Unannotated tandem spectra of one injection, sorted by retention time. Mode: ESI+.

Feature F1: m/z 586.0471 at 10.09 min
+++ (above 33% of base peak) at m/z 558.016 / 586.051.
++ (8-33%) at m/z 393.976 / 475.997 / 559.021.
+ (below 8%) at m/z 455.980.

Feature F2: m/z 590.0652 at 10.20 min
+++ (above 33% of base peak) at m/z 590.066.
++ (8-33%) at m/z 559.021.
+ (below 8%) at m/z 155.076 / 174.071 / 175.136 / 203.090 / 261.132 / 447.292.

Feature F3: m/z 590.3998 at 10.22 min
+++ (above 33% of base peak) at m/z 590.401.
+ (below 8%) at m/z 203.092 / 505.343 / 559.020.

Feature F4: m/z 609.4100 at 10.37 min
+++ (above 33% of base peak) at m/z 609.412.
+ (below 8%) at m/z 203.094 / 232.110 / 563.378.

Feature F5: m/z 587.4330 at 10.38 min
+++ (above 33% of base peak) at m/z 558.017.
++ (8-33%) at m/z 87.045 / 108.086 / 117.091 / 157.121 / 175.133 / 455.985 / 475.992 / 559.018.
+ (below 8%) at m/z 393.965.

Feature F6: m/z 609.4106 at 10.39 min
+++ (above 33% of base peak) at m/z 609.411.
+ (below 8%) at m/z 117.088 / 232.116 / 563.371.

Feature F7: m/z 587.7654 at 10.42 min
+++ (above 33% of base peak) at m/z 558.018.
++ (8-33%) at m/z 115.077 / 117.092 / 586.048.
+ (below 8%) at m/z 99.081 / 157.118 / 175.131 / 455.986 / 475.998 / 559.027.

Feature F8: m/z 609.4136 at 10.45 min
+++ (above 33% of base peak) at m/z 609.414.
+ (below 8%) at m/z 117.090 / 174.070 / 175.068 / 203.093 / 232.113 / 389.254 / 423.192 / 447.295 / 505.342.

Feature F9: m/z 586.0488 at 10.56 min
+++ (above 33% of base peak) at m/z 558.018 / 586.047.
++ (8-33%) at m/z 475.996 / 559.019.
+ (below 8%) at m/z 117.089 / 233.181 / 393.973 / 413.970 / 455.990.

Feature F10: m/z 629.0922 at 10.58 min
+++ (above 33% of base peak) at m/z 629.094.
+ (below 8%) at m/z 117.091 / 286.887 / 409.277.

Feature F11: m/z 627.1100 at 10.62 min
+++ (above 33% of base peak) at m/z 624.033.
++ (8-33%) at m/z 623.030 / 625.034.
+ (below 8%) at m/z 155.079 / 477.995 / 541.010 / 542.007 / 560.018.

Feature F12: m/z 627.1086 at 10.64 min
+++ (above 33% of base peak) at m/z 624.034.
++ (8-33%) at m/z 542.014 / 623.037 / 625.035.
+ (below 8%) at m/z 409.269 / 447.293 / 496.333 / 560.024 / 563.377 / 621.417.

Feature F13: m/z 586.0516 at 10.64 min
+++ (above 33% of base peak) at m/z 558.017 / 586.047.
++ (8-33%) at m/z 475.992 / 559.019.
+ (below 8%) at m/z 393.957 / 557.944 / 560.031.

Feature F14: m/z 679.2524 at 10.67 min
+++ (above 33% of base peak) at m/z 337.102 / 365.137.
++ (8-33%) at m/z 338.109 / 366.140 / 677.410.
+ (below 8%) at m/z 270.871 / 286.890 / 288.879 / 290.878.

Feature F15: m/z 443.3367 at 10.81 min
+++ (above 33% of base peak) at m/z 443.334.
+ (below 8%) at m/z 135.973 / 135.992 / 351.841 / 399.240.

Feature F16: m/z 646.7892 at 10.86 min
+++ (above 33% of base peak) at m/z 337.103.
++ (8-33%) at m/z 203.093 / 389.258 / 409.271 / 438.803 / 447.293 / 496.333 / 496.834 / 563.380 / 621.422.

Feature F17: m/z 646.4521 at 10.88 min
+++ (above 33% of base peak) at m/z 117.089 / 175.133 / 232.111 / 313.199 / 337.101 / 389.250 / 447.294 / 505.334 / 621.411.
++ (8-33%) at m/z 380.245.

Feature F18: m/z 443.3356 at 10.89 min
+++ (above 33% of base peak) at m/z 443.335.
+ (below 8%) at m/z 315.101 / 399.239.

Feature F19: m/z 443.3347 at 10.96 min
+++ (above 33% of base peak) at m/z 443.333.
+ (below 8%) at m/z 399.242 / 441.350.

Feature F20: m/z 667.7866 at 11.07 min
+++ (above 33% of base peak) at m/z 667.788.
+ (below 8%) at m/z 380.242 / 447.293 / 505.340 / 563.377 / 665.953.

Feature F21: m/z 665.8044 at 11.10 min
+++ (above 33% of base peak) at m/z 117.092 / 380.241 / 409.266 / 438.291 / 438.791 / 447.295 / 467.307 / 496.332 / 505.335 / 525.352.

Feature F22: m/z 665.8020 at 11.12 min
+++ (above 33% of base peak) at m/z 117.091 / 186.124 / 380.249 / 389.251 / 409.265 / 447.297 / 505.334 / 563.379 / 621.422 / 663.469.

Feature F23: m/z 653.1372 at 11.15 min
+++ (above 33% of base peak) at m/z 337.104.
++ (8-33%) at m/z 87.044 / 117.090 / 175.129 / 338.109.
+ (below 8%) at m/z 108.086 / 137.105 / 447.291 / 505.339 / 563.381.

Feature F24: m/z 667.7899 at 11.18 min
+++ (above 33% of base peak) at m/z 667.788.
+ (below 8%) at m/z 380.246 / 389.252 / 409.266 / 438.288 / 447.293 / 467.313 / 496.830 / 505.336 / 563.379.

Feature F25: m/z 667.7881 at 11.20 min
+++ (above 33% of base peak) at m/z 667.789.
+ (below 8%) at m/z 117.090 / 389.252 / 409.265 / 409.766 / 447.293 / 467.305 / 505.338 / 563.378 / 621.414.

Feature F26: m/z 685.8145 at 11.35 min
+++ (above 33% of base peak) at m/z 337.102 / 409.267 / 438.288 / 447.295 / 467.311 / 496.323 / 563.374 / 679.473.
++ (8-33%) at m/z 467.807 / 505.322.

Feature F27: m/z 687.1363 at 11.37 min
+++ (above 33% of base peak) at m/z 687.137.
+ (below 8%) at m/z 313.198 / 331.207 / 389.252 / 438.287 / 447.292 / 467.809 / 496.329 / 505.333 / 525.356.

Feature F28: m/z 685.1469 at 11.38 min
+++ (above 33% of base peak) at m/z 186.125 / 351.223 / 409.268 / 409.758 / 438.292 / 438.801 / 447.297 / 448.300 / 496.332 / 679.459.

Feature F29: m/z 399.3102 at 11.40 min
+++ (above 33% of base peak) at m/z 399.307.
++ (8-33%) at m/z 115.964 / 116.972.
+ (below 8%) at m/z 117.958 / 133.974 / 373.963 / 397.296.

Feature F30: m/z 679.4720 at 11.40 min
+++ (above 33% of base peak) at m/z 337.105 / 365.135.
++ (8-33%) at m/z 366.139 / 367.148 / 380.246 / 409.270 / 438.285 / 447.295 / 467.304 / 677.419.

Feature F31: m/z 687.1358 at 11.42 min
+++ (above 33% of base peak) at m/z 687.136.
+ (below 8%) at m/z 380.246 / 409.270 / 438.284 / 447.294 / 467.307 / 496.330 / 563.378 / 621.417 / 679.454.

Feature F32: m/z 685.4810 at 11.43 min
+++ (above 33% of base peak) at m/z 389.246 / 409.262 / 438.291 / 447.295 / 467.306 / 496.333 / 505.332 / 563.376 / 621.414 / 679.461.

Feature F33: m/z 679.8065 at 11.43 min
+++ (above 33% of base peak) at m/z 337.102 / 365.136.
++ (8-33%) at m/z 366.138 / 380.243 / 389.246 / 409.267 / 438.286 / 467.312 / 496.833 / 677.407.

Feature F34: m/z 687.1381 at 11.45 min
+++ (above 33% of base peak) at m/z 687.136.
+ (below 8%) at m/z 380.246 / 409.264 / 438.290 / 447.289 / 467.310 / 496.331 / 505.331 / 621.418 / 679.456.

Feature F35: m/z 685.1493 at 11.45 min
+++ (above 33% of base peak) at m/z 380.249 / 389.252 / 409.268 / 438.281 / 447.287 / 467.307 / 496.834 / 505.334 / 621.421 / 679.462.

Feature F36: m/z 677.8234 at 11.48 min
+++ (above 33% of base peak) at m/z 337.105 / 365.134.
++ (8-33%) at m/z 366.136 / 380.238 / 389.255 / 409.266 / 438.287 / 447.294 / 467.305 / 496.337.

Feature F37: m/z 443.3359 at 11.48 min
+++ (above 33% of base peak) at m/z 443.336.
++ (8-33%) at m/z 389.168 / 399.234.
+ (below 8%) at m/z 315.089 / 352.682 / 441.322.

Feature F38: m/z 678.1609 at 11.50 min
+++ (above 33% of base peak) at m/z 337.104 / 365.135.
++ (8-33%) at m/z 366.142 / 380.247 / 389.254 / 409.268 / 438.288 / 447.295 / 467.310 / 554.370.

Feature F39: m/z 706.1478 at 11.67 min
+++ (above 33% of base peak) at m/z 365.137 / 706.149.
++ (8-33%) at m/z 366.139 / 380.240 / 409.270 / 438.290 / 447.296 / 505.339.
+ (below 8%) at m/z 389.250 / 467.311.

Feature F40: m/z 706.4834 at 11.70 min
+++ (above 33% of base peak) at m/z 706.484.
++ (8-33%) at m/z 365.136.
+ (below 8%) at m/z 157.100 / 366.140 / 380.243 / 409.270 / 438.294 / 447.292 / 525.353 / 679.468.

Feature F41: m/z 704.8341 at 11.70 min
+++ (above 33% of base peak) at m/z 365.133 / 409.269.
++ (8-33%) at m/z 409.759 / 438.287 / 447.288 / 467.305 / 505.334 / 563.382 / 621.421 / 679.462.

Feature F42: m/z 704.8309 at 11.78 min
+++ (above 33% of base peak) at m/z 365.136 / 409.266 / 447.294 / 467.310 / 621.415.
++ (8-33%) at m/z 175.129 / 380.248 / 496.328 / 563.375 / 679.460.

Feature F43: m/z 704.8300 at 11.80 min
+++ (above 33% of base peak) at m/z 365.135 / 380.246 / 438.285 / 447.292 / 467.304.
++ (8-33%) at m/z 409.266 / 496.327 / 505.330 / 563.372 / 679.455.

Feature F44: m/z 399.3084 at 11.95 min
+++ (above 33% of base peak) at m/z 399.308.
++ (8-33%) at m/z 115.961 / 116.969.
+ (below 8%) at m/z 133.974 / 393.960.

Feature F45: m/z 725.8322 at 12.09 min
+++ (above 33% of base peak) at m/z 725.830.
+ (below 8%) at m/z 505.335.

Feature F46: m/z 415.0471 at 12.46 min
+++ (above 33% of base peak) at m/z 149.059.
++ (8-33%) at m/z 105.033 / 150.063 / 150.984 / 195.009 / 212.985 / 238.999 / 283.026.
+ (below 8%) at m/z 220.989 / 265.016.

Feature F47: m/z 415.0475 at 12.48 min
+++ (above 33% of base peak) at m/z 105.034 / 149.059.
++ (8-33%) at m/z 150.064 / 150.982 / 212.983 / 239.000 / 265.014 / 283.023.
+ (below 8%) at m/z 168.993 / 195.009.

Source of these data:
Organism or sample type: Homo sapiens
Instrument: maXis
Preparation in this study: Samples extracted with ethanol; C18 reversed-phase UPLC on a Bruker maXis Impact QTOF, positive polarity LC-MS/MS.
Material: skin swab
Method: C18 RP-UPLC maXis Impact positive mode
Clinical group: healthy late preterm infant
Keywords: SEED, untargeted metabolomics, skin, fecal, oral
